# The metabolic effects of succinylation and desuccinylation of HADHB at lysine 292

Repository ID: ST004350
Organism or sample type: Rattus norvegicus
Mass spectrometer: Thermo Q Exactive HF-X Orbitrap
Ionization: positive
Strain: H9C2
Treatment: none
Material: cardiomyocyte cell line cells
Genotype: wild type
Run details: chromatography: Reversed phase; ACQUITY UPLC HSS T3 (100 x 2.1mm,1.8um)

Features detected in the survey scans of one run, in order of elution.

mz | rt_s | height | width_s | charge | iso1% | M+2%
710.6472 | 197 | 9.0e5 | 11 | - | - | -
891.3508 | 197 | 8.5e5 | 5 | - | - | -
330.9441 | 197 | 8.4e5 | 4 | - | - | -
459.2810 | 197 | 6.9e6 | 6 | 1 | 21 | -
212.1181 | 197 | 1.5e6 | 7 | - | - | -
440.6823 | 197 | 1.2e6 | 6 | - | - | -
450.7419 | 197 | 1.1e6 | 5 | - | - | -
111.5190 | 197 | 9.1e5 | 32 | - | - | -
891.9224 | 197 | 8.2e5 | 6 | - | - | -
891.7795 | 197 | 7.9e5 | 5 | - | - | -
291.1001 | 198 | 2.0e6 | 11 | - | - | -
414.0425 | 198 | 1.2e6 | 7 | - | - | -
413.8417 | 198 | 1.0e6 | 8 | - | - | -
462.4967 | 199 | 2.5e6 | 13 | 2 | 31 | -
94.5463 | 199 | 7.7e5 | 17 | - | - | -
355.6924 | 199 | 7.5e5 | 5 | - | - | -
259.1119 | 199 | 7.5e5 | 5 | - | - | -
514.7827 | 200 | 2.9e6 | 5 | 2 | 80 | -
577.5626 | 200 | 1.7e6 | 4 | - | - | -
484.3137 | 200 | 1.1e6 | 4 | - | - | -
262.1111 | 200 | 8.7e5 | 6 | - | - | -
188.1278 | 200 | 6.2e6 | 6 | - | - | -
170.1176 | 200 | 4.4e6 | 6 | - | - | -
577.3142 | 200 | 1.8e6 | 4 | - | - | -
828.0839 | 200 | 1.6e6 | 26 | - | - | -
615.9957 | 200 | 1.4e6 | 8 | 3 | 138 | -
440.5502 | 200 | 1.1e6 | 5 | - | - | -
359.4486 | 200 | 9.2e5 | 6 | - | - | -
210.1097 | 201 | 3.5e6 | 6 | - | - | -
462.2473 | 201 | 2.9e6 | 13 | 2 | 70 | -
142.1225 | 201 | 2.6e6 | 8 | - | - | -
391.9711 | 201 | 2.1e6 | 5 | - | - | -
338.6863 | 201 | 1.5e6 | 5 | 2 | 60 | -
300.0896 | 201 | 1.3e6 | 5 | - | - | -
391.7205 | 201 | 1.3e6 | 6 | - | - | -
446.8568 | 201 | 1.1e6 | 11 | - | - | -
393.7225 | 201 | 1.0e6 | 3 | - | - | -
359.1965 | 201 | 9.6e5 | 8 | - | - | -
124.1120 | 201 | 8.5e5 | 3 | - | - | -
446.4540 | 202 | 3.0e6 | 11 | - | - | -
446.2564 | 202 | 2.8e6 | 9 | - | - | -
209.1156 | 202 | 1.5e6 | 8 | - | - | -
83.0669 | 202 | 7.9e5 | 14 | - | - | -
123.1169 | 203 | 6.5e6 | 5 | - | - | -
679.0501 | 203 | 4.1e6 | 5 | 3 | 112 | -
107.0859 | 203 | 3.6e6 | 8 | - | - | -
151.1117 | 203 | 3.0e6 | 10 | - | - | -
719.4242 | 203 | 2.5e6 | 6 | 2 | 86 | -
557.8166 | 203 | 2.3e6 | 10 | 2 | 49 | -
351.8632 | 203 | 2.3e6 | 5 | 3 | 51 | -
446.6559 | 203 | 2.1e6 | 9 | - | - | -
557.5695 | 203 | 2.0e6 | 9 | 2 | 75 | -
530.7718 | 203 | 1.9e6 | 5 | 2 | 56 | -
501.7562 | 203 | 1.8e6 | 6 | 2 | 82 | -
495.2394 | 203 | 1.5e6 | 5 | - | - | -
616.6610 | 203 | 8.6e5 | 8 | - | - | -
215.9808 | 203 | 8.1e5 | 34 | - | - | -
133.1015 | 203 | 8.1e5 | 6 | - | - | -
418.7197 | 203 | 7.4e5 | 8 | - | - | -
169.1221 | 203 | 3.9e6 | 8 | - | - | -
615.9879 | 203 | 1.3e6 | 8 | - | - | -
259.1523 | 203 | 1.1e6 | 11 | - | - | -
443.2549 | 203 | 8.4e5 | 7 | - | - | -
525.2899 | 204 | 5.0e6 | 5 | 1 | 39 | -
503.3053 | 204 | 3.6e6 | 6 | 1 | 26 | -
438.1362 | 204 | 2.6e6 | 11 | - | - | -
610.3139 | 204 | 2.0e6 | 6 | 3 | 99 | -
541.2635 | 204 | 1.7e6 | 5 | - | - | -
153.9932 | 204 | 8.5e5 | 72 | - | - | -
559.3218 | 205 | 4.6e6 | 6 | 2 | 68 | -
381.1022 | 205 | 2.8e6 | 10 | 2 | 42 | -
258.1159 | 205 | 2.1e6 | 13 | - | - | -
126.0917 | 205 | 9.5e5 | 7 | - | - | -
245.1864 | 205 | 9.0e5 | 5 | - | - | -
204.1234 | 205 | 8.8e5 | 8 | - | - | -
342.2012 | 205 | 7.3e5 | 8 | - | - | -
433.2453 | 206 | 4.2e6 | 5 | 1 | 28 | -
174.1127 | 206 | 3.8e6 | 7 | - | - | -
196.0952 | 206 | 3.1e6 | 6 | - | - | -
142.0861 | 206 | 3.0e6 | 7 | - | - | -
202.0897 | 206 | 1.3e6 | 5 | - | - | -
298.1086 | 206 | 1.2e6 | 4 | - | - | -
341.9494 | 206 | 1.5e6 | 8 | - | - | -
609.8475 | 206 | 1.4e6 | 8 | - | - | -
802.4481 | 206 | 1.1e6 | 8 | - | - | -
170.0814 | 206 | 9.9e5 | 13 | - | - | -
495.6110 | 206 | 9.4e5 | 9 | - | - | -
151.0330 | 206 | 9.2e5 | 5 | - | - | -
112.0762 | 207 | 6.1e6 | 6 | - | - | -
390.5339 | 207 | 5.7e6 | 6 | 3 | 64 | -
199.0945 | 207 | 3.9e6 | 23 | - | - | -
341.6994 | 207 | 1.3e6 | 6 | - | - | -
481.2117 | 207 | 1.3e6 | 5 | - | - | -
332.1629 | 207 | 1.0e6 | 5 | - | - | -
113.1076 | 207 | 8.4e5 | 185 | - | - | -
420.1792 | 207 | 8.4e5 | 11 | - | - | -
837.7485 | 208 | 2.2e6 | 5 | 3 | 144 | -
260.1859 | 208 | 1.5e6 | 7 | - | - | -
576.0498 | 208 | 1.4e6 | 4 | - | - | -
472.2798 | 208 | 1.3e6 | 4 | - | - | -
228.1048 | 208 | 1.3e6 | 5 | - | - | -
576.3007 | 208 | 1.2e6 | 3 | - | - | -
464.2069 | 208 | 1.2e6 | 8 | - | - | -
618.3246 | 208 | 1.1e6 | 16 | - | - | -
828.4268 | 208 | 1.1e6 | 16 | - | - | -
630.8326 | 208 | 7.4e5 | 5 | - | - | -
514.2879 | 209 | 1.2e6 | 4 | - | - | -
452.7261 | 209 | 1.2e6 | 6 | - | - | -
195.1003 | 209 | 1.1e6 | 21 | - | - | -
199.1326 | 209 | 1.1e6 | 11 | - | - | -
486.2679 | 209 | 1.0e6 | 6 | 2 | 81 | -
407.2005 | 209 | 3.2e6 | 5 | 2 | 49 | -
114.0376 | 209 | 2.0e6 | 10 | - | - | -
414.2117 | 209 | 1.7e6 | 5 | 3 | 61 | -
269.1362 | 209 | 1.5e6 | 14 | - | - | -
376.1009 | 209 | 1.2e6 | 9 | - | - | -
251.0001 | 209 | 1.0e6 | 125 | - | - | -
250.1107 | 209 | 9.3e5 | 3 | - | - | -
149.1177 | 209 | 8.8e5 | 10 | - | - | -
520.1400 | 209 | 7.9e5 | 47 | - | - | -
441.0895 | 210 | 5.0e6 | 5 | 1 | 19 | -
387.1429 | 210 | 2.1e6 | 5 | - | - | -
395.4735 | 210 | 1.6e6 | 6 | - | - | -
395.2256 | 210 | 1.5e6 | 7 | - | - | -
827.9169 | 210 | 1.3e6 | 8 | 2 | 80 | -
826.3702 | 210 | 1.3e6 | 4 | - | - | -
356.1174 | 210 | 1.2e6 | 8 | - | - | -
366.7231 | 210 | 9.5e5 | 4 | - | - | -
564.3584 | 211 | 8.5e6 | 6 | 1 | 28 | -
569.3125 | 211 | 2.3e6 | 5 | - | - | -
468.2657 | 211 | 2.0e6 | 5 | 2 | 54 | -
263.0844 | 211 | 1.8e6 | 8 | - | - | -
547.3315 | 211 | 1.7e6 | 5 | - | - | -
529.2904 | 211 | 1.3e6 | 5 | - | - | -
375.2290 | 211 | 1.2e6 | 10 | - | - | -
533.3039 | 211 | 9.7e5 | 5 | 3 | 134 | -
262.1479 | 211 | 9.7e5 | 4 | - | - | -
522.2924 | 211 | 9.5e5 | 6 | - | - | -
826.5755 | 211 | 8.0e5 | 6 | - | - | -
160.0428 | 212 | 7.1e6 | 10 | - | - | -
683.7211 | 212 | 2.9e6 | 6 | 3 | 143 | -
423.2384 | 212 | 2.5e6 | 5 | 2 | 44 | -
566.3147 | 212 | 1.6e6 | 5 | - | - | -
798.9096 | 212 | 1.4e6 | 6 | - | - | -
174.0585 | 212 | 1.3e6 | 8 | - | - | -
621.9387 | 212 | 1.3e6 | 12 | - | - | -
558.4533 | 212 | 1.3e6 | 8 | - | - | -
587.2991 | 212 | 1.2e6 | 4 | - | - | -
708.8400 | 212 | 1.0e6 | 5 | - | - | -
585.2882 | 212 | 7.9e5 | 5 | - | - | -
375.1000 | 212 | 7.2e6 | 10 | - | - | -
577.3227 | 212 | 4.0e6 | 5 | 3 | 74 | -
558.3113 | 212 | 1.8e6 | 5 | - | - | -
579.8019 | 212 | 1.5e6 | 9 | - | - | -
559.7942 | 212 | 1.1e6 | 5 | - | - | -
331.1316 | 212 | 1.0e6 | 5 | - | - | -
726.4320 | 212 | 9.4e5 | 4 | 2 | 86 | -
375.4300 | 212 | 8.7e5 | 17 | - | - | -
245.0771 | 212 | 7.4e5 | 34 | - | - | -
335.1060 | 213 | 3.3e6 | 9 | 1 | 20 | -
622.9649 | 213 | 2.7e6 | 4 | 3 | 80 | -
313.0257 | 213 | 2.7e6 | 26 | - | - | -
397.0818 | 213 | 1.4e6 | 12 | - | - | -
726.7160 | 213 | 1.4e6 | 4 | 3 | 106 | -
88.2772 | 213 | 1.3e6 | 11 | - | - | -
128.0530 | 213 | 1.1e6 | 8 | - | - | -
708.4047 | 213 | 1.0e6 | 3 | - | - | -
311.1221 | 213 | 1.0e6 | 8 | - | - | -
270.1126 | 213 | 9.2e5 | 3 | - | - | -
88.2807 | 213 | 8.9e5 | 9 | - | - | -
254.1215 | 213 | 8.9e5 | 8 | - | - | -
559.6313 | 213 | 8.5e5 | 10 | - | - | -
549.8070 | 214 | 7.0e6 | 6 | 2 | 60 | -
652.8746 | 214 | 1.2e6 | 4 | - | - | -
177.1121 | 214 | 8.1e5 | 20 | - | - | -
518.6281 | 215 | 3.1e6 | 6 | 3 | 117 | -
359.1342 | 215 | 1.8e6 | 5 | - | - | -
152.0165 | 215 | 1.8e6 | 10 | - | - | -
580.3036 | 215 | 1.3e6 | 8 | - | - | -
312.8585 | 215 | 2.5e6 | 23 | 3 | 66 | -
155.1179 | 215 | 1.8e6 | 6 | - | - | -
292.1208 | 215 | 1.2e6 | 5 | - | - | -
128.1074 | 215 | 8.3e5 | 35 | - | - | -
171.1378 | 215 | 8.0e5 | 36 | - | - | -
593.8165 | 215 | 7.6e5 | 5 | - | - | -
669.9679 | 216 | 3.8e6 | 6 | - | - | -
669.7641 | 216 | 3.3e6 | 6 | - | - | -
669.5677 | 216 | 2.7e6 | 5 | - | - | -
670.1733 | 216 | 2.3e6 | 7 | - | - | -
309.1810 | 216 | 2.3e6 | 5 | - | - | -
635.3642 | 216 | 7.8e5 | 5 | - | - | -
608.3869 | 217 | 3.8e6 | 5 | 1 | 24 | -
670.3684 | 217 | 1.9e6 | 5 | - | - | -
828.2504 | 217 | 1.6e6 | 8 | - | - | -
407.8945 | 217 | 9.2e5 | 4 | - | - | -
781.1277 | 217 | 8.6e5 | 5 | - | - | -
180.6543 | 217 | 7.6e5 | 8 | - | - | -
123.0809 | 218 | 8.4e6 | 8 | 1 | 9 | -
621.3163 | 218 | 6.3e6 | 23 | - | - | -
255.1205 | 218 | 5.1e6 | 6 | - | - | -
181.1222 | 218 | 2.2e6 | 8 | - | - | -
709.0439 | 218 | 2.2e6 | 6 | 3 | 119 | -
625.5010 | 218 | 1.2e6 | 8 | - | - | -
257.1029 | 218 | 1.2e6 | 4 | - | - | -
462.4959 | 218 | 8.7e5 | 11 | - | - | -
624.9050 | 218 | 3.2e6 | 6 | - | - | -
624.7049 | 218 | 2.4e6 | 6 | - | - | -
625.1060 | 218 | 2.3e6 | 6 | - | - | -
495.2812 | 218 | 1.6e6 | 7 | - | - | -
617.8218 | 218 | 1.4e6 | 21 | - | - | -
300.1624 | 218 | 7.6e5 | 8 | - | - | -
655.3835 | 219 | 2.0e6 | 4 | 2 | 73 | -
155.1067 | 219 | 2.0e6 | 28 | - | - | -
827.9187 | 219 | 1.4e6 | 7 | - | - | -
672.7686 | 219 | 1.3e6 | 5 | - | - | -
672.9746 | 219 | 1.1e6 | 5 | - | - | -
253.1050 | 219 | 1.0e6 | 6 | - | - | -
251.1260 | 219 | 8.4e5 | 15 | - | - | -
436.1740 | 220 | 5.5e6 | 5 | 1 | 22 | -
319.1324 | 220 | 4.7e6 | 6 | 1 | 16 | -
521.2955 | 220 | 2.5e6 | 6 | 2 | 78 | -
654.8966 | 220 | 1.7e6 | 4 | - | - | -
710.5056 | 220 | 1.4e6 | 13 | - | - | -
145.1221 | 220 | 1.3e6 | 8 | - | - | -
163.0867 | 220 | 1.3e6 | 8 | - | - | -
672.5713 | 220 | 1.1e6 | 8 | - | - | -
734.8911 | 220 | 1.1e6 | 3 | - | - | -
672.3681 | 220 | 1.0e6 | 5 | - | - | -
303.1744 | 220 | 8.4e5 | 5 | - | - | -
223.0954 | 220 | 8.1e5 | 23 | - | - | -
83.0552 | 220 | 7.8e5 | 7 | - | - | -
127.1117 | 221 | 3.4e6 | 8 | - | - | -
614.3248 | 221 | 1.5e6 | 5 | - | - | -
498.7548 | 221 | 1.2e6 | 7 | - | - | -
740.9489 | 221 | 8.1e5 | 7 | - | - | -
540.2998 | 221 | 7.7e5 | 5 | - | - | -
187.0455 | 221 | 1.8e6 | 104 | - | - | -
583.3019 | 221 | 1.3e6 | 7 | - | - | -
583.5517 | 221 | 1.2e6 | 9 | - | - | -
178.0862 | 221 | 8.0e5 | 20 | - | - | -
172.1333 | 222 | 5.2e6 | 14 | - | - | -
194.1165 | 222 | 3.3e6 | 21 | - | - | -
652.4123 | 222 | 1.5e6 | 4 | - | - | -
549.2886 | 222 | 1.1e6 | 12 | - | - | -
523.3003 | 222 | 9.9e5 | 4 | - | - | -
599.8286 | 223 | 1.6e6 | 5 | - | - | -
552.6208 | 223 | 1.6e6 | 3 | - | - | -
83.0634 | 223 | 1.4e6 | 6 | - | - | -
894.3719 | 223 | 1.2e6 | 4 | - | - | -
809.2281 | 223 | 1.2e6 | 5 | - | - | -
628.4787 | 223 | 1.1e6 | 5 | - | - | -
549.5100 | 223 | 1.0e6 | 9 | - | - | -
153.0546 | 223 | 9.5e5 | 7 | - | - | -
345.1186 | 223 | 9.4e5 | 4 | - | - | -
714.3724 | 223 | 9.2e5 | 8 | - | - | -
84.0448 | 224 | 5.2e6 | 30 | - | - | -
809.4273 | 224 | 2.1e6 | 4 | - | - | -
447.6870 | 224 | 1.9e6 | 7 | 2 | 39 | -
809.6223 | 224 | 1.3e6 | 4 | - | - | -
642.8352 | 224 | 1.3e6 | 3 | - | - | -
478.1843 | 224 | 2.5e6 | 9 | - | - | -
257.1316 | 224 | 1.6e6 | 5 | - | - | -
271.1155 | 225 | 2.0e6 | 7 | - | - | -
530.2828 | 225 | 1.7e6 | 7 | 3 | 87 | -
440.1467 | 225 | 9.8e5 | 8 | - | - | -
827.9218 | 225 | 9.5e5 | 5 | 2 | 75 | -
623.8334 | 225 | 9.3e5 | 5 | 2 | 92 | -
600.3261 | 226 | 2.1e6 | 9 | 2 | 51 | -
628.3397 | 226 | 1.1e6 | 9 | - | - | -
182.1905 | 226 | 1.0e6 | 9 | - | - | -
804.9333 | 227 | 2.7e6 | 6 | 2 | 54 | -
515.1717 | 227 | 2.6e6 | 9 | 1 | 28 | -
552.5098 | 227 | 2.3e6 | 5 | - | - | -
604.0539 | 227 | 2.0e6 | 5 | - | - | -
677.1547 | 227 | 1.9e6 | 8 | - | - | -
677.3536 | 227 | 1.4e6 | 6 | - | - | -
329.1574 | 227 | 1.2e6 | 8 | - | - | -
677.5562 | 227 | 1.2e6 | 4 | - | - | -
604.3076 | 227 | 3.4e6 | 5 | 2 | 43 | -
604.5560 | 227 | 2.7e6 | 5 | - | - | -
676.9582 | 227 | 2.2e6 | 5 | - | - | -
136.0755 | 227 | 2.0e6 | 8 | - | - | -
804.6774 | 227 | 1.5e6 | 5 | 2 | 148 | -
676.7550 | 227 | 1.3e6 | 5 | - | - | -
709.6473 | 227 | 1.1e6 | 22 | - | - | -
878.7996 | 227 | 1.0e6 | 5 | 3 | 197 | -
254.9929 | 227 | 8.2e5 | 6 | - | - | -
621.5655 | 228 | 3.7e6 | 10 | - | - | -
594.3219 | 228 | 1.3e6 | 12 | - | - | -
276.1273 | 228 | 1.2e6 | 6 | - | - | -
593.8169 | 228 | 1.1e6 | 7 | - | - | -
558.2997 | 229 | 1.6e6 | 5 | 2 | 41 | -
169.0857 | 229 | 1.6e6 | 8 | - | - | -
621.9472 | 229 | 1.4e6 | 4 | - | - | -
549.3999 | 229 | 1.0e6 | 5 | - | - | -
737.4084 | 230 | 1.8e6 | 8 | 3 | 86 | -
369.1868 | 230 | 9.6e5 | 3 | - | - | -
636.6039 | 230 | 7.5e5 | 6 | - | - | -
690.6229 | 230 | 2.0e6 | 5 | 3 | 84 | -
660.7822 | 230 | 9.3e5 | 9 | - | - | -
410.1372 | 230 | 8.4e5 | 6 | - | - | -
575.2866 | 231 | 5.9e6 | 5 | 1 | 31 | -
597.2650 | 231 | 3.4e6 | 6 | 1 | 28 | -
486.2357 | 231 | 1.4e6 | 6 | - | - | -
165.0911 | 231 | 1.2e6 | 26 | - | - | -
221.1152 | 231 | 1.2e6 | 6 | - | - | -
259.2021 | 231 | 1.1e6 | 5 | - | - | -
618.0726 | 231 | 9.9e5 | 19 | - | - | -
549.6202 | 231 | 8.8e5 | 5 | - | - | -
681.3537 | 231 | 8.0e5 | 8 | - | - | -
201.0889 | 231 | 7.5e5 | 11 | - | - | -
83.0550 | 232 | 9.6e5 | 7 | - | - | -
339.0941 | 233 | 1.8e6 | 6 | - | - | -
572.3229 | 233 | 1.3e6 | 33 | - | - | -
552.6203 | 233 | 1.0e6 | 5 | - | - | -
99.5317 | 233 | 7.6e5 | 8 | - | - | -
835.7850 | 233 | 3.1e6 | 6 | 3 | 104 | -
490.5637 | 233 | 9.7e5 | 5 | - | - | -
111.0806 | 234 | 4.8e6 | 24 | - | - | -
153.0912 | 234 | 2.2e6 | 16 | - | - | -
188.1279 | 234 | 1.5e6 | 11 | - | - | -
695.6265 | 234 | 1.2e6 | 4 | - | - | -
273.1676 | 235 | 3.4e6 | 8 | 1 | 19 | -
128.1074 | 235 | 2.8e6 | 7 | - | - | -
271.1513 | 235 | 1.7e6 | 8 | - | - | -
213.1483 | 235 | 1.2e6 | 8 | - | - | -
193.0838 | 235 | 1.2e6 | 10 | - | - | -
357.0600 | 235 | 1.1e6 | 8 | - | - | -
621.9470 | 235 | 8.7e5 | 8 | - | - | -
612.1813 | 235 | 7.4e5 | 6 | - | - | -
251.1860 | 236 | 2.1e6 | 9 | - | - | -
145.0648 | 236 | 1.0e6 | 18 | - | - | -
285.1313 | 236 | 8.0e5 | 15 | - | - | -
326.1053 | 236 | 3.9e6 | 16 | 1 | 16 | -
560.2292 | 236 | 1.0e6 | 5 | - | - | -
331.1090 | 237 | 2.8e6 | 5 | - | - | -
490.8502 | 237 | 1.9e6 | 11 | - | - | -
490.9941 | 237 | 1.0e6 | 11 | - | - | -
682.5581 | 237 | 7.5e5 | 3 | - | - | -
434.1958 | 238 | 2.2e6 | 6 | - | - | -
682.7592 | 238 | 2.2e6 | 5 | - | - | -
532.1424 | 238 | 1.8e6 | 6 | - | - | -
396.1479 | 238 | 1.5e6 | 6 | - | - | -
617.8216 | 238 | 8.7e5 | 6 | - | - | -
721.6218 | 238 | 8.1e5 | 4 | - | - | -
223.1318 | 238 | 7.5e5 | 22 | - | - | -
172.0424 | 238 | 7.4e5 | 3 | - | - | -
621.5722 | 239 | 3.7e6 | 26 | - | - | -
131.0856 | 239 | 1.5e6 | 5 | - | - | -
472.1727 | 239 | 1.4e6 | 5 | - | - | -
572.4908 | 239 | 1.4e6 | 18 | - | - | -
873.9424 | 239 | 1.3e6 | 7 | 2 | 111 | -
100.0398 | 239 | 8.5e5 | 14 | - | - | -
669.3335 | 239 | 3.4e6 | 6 | 2 | 66 | -
682.9625 | 239 | 1.6e6 | 6 | - | - | -
187.0840 | 239 | 1.3e6 | 5 | - | - | -
671.3561 | 239 | 9.8e5 | 4 | - | - | -
180.0445 | 239 | 8.5e5 | 14 | - | - | -
360.2010 | 239 | 8.2e5 | 3 | - | - | -
838.9320 | 239 | 7.3e5 | 4 | - | - | -
271.1154 | 240 | 2.7e6 | 7 | - | - | -
142.1225 | 240 | 2.6e6 | 7 | - | - | -
266.1598 | 240 | 1.3e6 | 5 | - | - | -
209.1160 | 240 | 1.1e6 | 20 | - | - | -
202.1436 | 240 | 8.3e5 | 10 | - | - | -
315.1078 | 241 | 8.1e6 | 6 | 1 | 14 | -
690.4658 | 241 | 1.5e6 | 7 | - | - | -
572.6590 | 241 | 1.4e6 | 6 | - | - | -
157.0853 | 241 | 8.3e5 | 17 | - | - | -
239.0894 | 242 | 9.4e6 | 6 | - | - | -
217.1064 | 242 | 7.7e6 | 7 | 1 | 11 | -
234.1336 | 242 | 2.0e6 | 5 | - | - | -
229.1422 | 242 | 1.4e6 | 15 | - | - | -
207.1000 | 242 | 1.1e6 | 22 | - | - | -
114.0736 | 242 | 9.3e5 | 9 | - | - | -
299.1491 | 242 | 4.6e6 | 7 | - | - | -
630.3593 | 242 | 2.3e6 | 8 | 2 | 72 | -
211.1332 | 242 | 1.9e6 | 10 | - | - | -
251.1261 | 242 | 1.6e6 | 10 | - | - | -
149.0962 | 242 | 9.3e5 | 14 | - | - | -
246.1703 | 242 | 8.5e5 | 4 | - | - | -
321.1305 | 243 | 3.3e6 | 6 | - | - | -
135.0808 | 243 | 3.2e6 | 7 | - | - | -
690.5945 | 243 | 2.0e6 | 5 | - | - | -
604.2195 | 243 | 1.6e6 | 4 | - | - | -
690.3404 | 243 | 1.4e6 | 10 | - | - | -
510.1573 | 243 | 1.3e6 | 6 | - | - | -
788.8133 | 243 | 1.2e6 | 9 | - | - | -
788.9557 | 243 | 1.2e6 | 10 | - | - | -
234.1484 | 243 | 1.0e6 | 3 | - | - | -
155.0705 | 243 | 9.5e5 | 14 | - | - | -
129.0548 | 243 | 9.1e5 | 8 | - | - | -
308.2787 | 243 | 8.3e5 | 31 | - | - | -
236.0769 | 243 | 7.9e5 | 4 | - | - | -
882.8888 | 244 | 6.7e6 | 5 | 2 | 84 | -
732.5927 | 244 | 2.9e6 | 5 | - | - | -
317.1889 | 244 | 2.6e6 | 5 | - | - | -
732.9825 | 244 | 2.3e6 | 6 | - | - | -
492.2019 | 244 | 1.6e6 | 4 | - | - | -
604.8095 | 244 | 1.1e6 | 4 | - | - | -
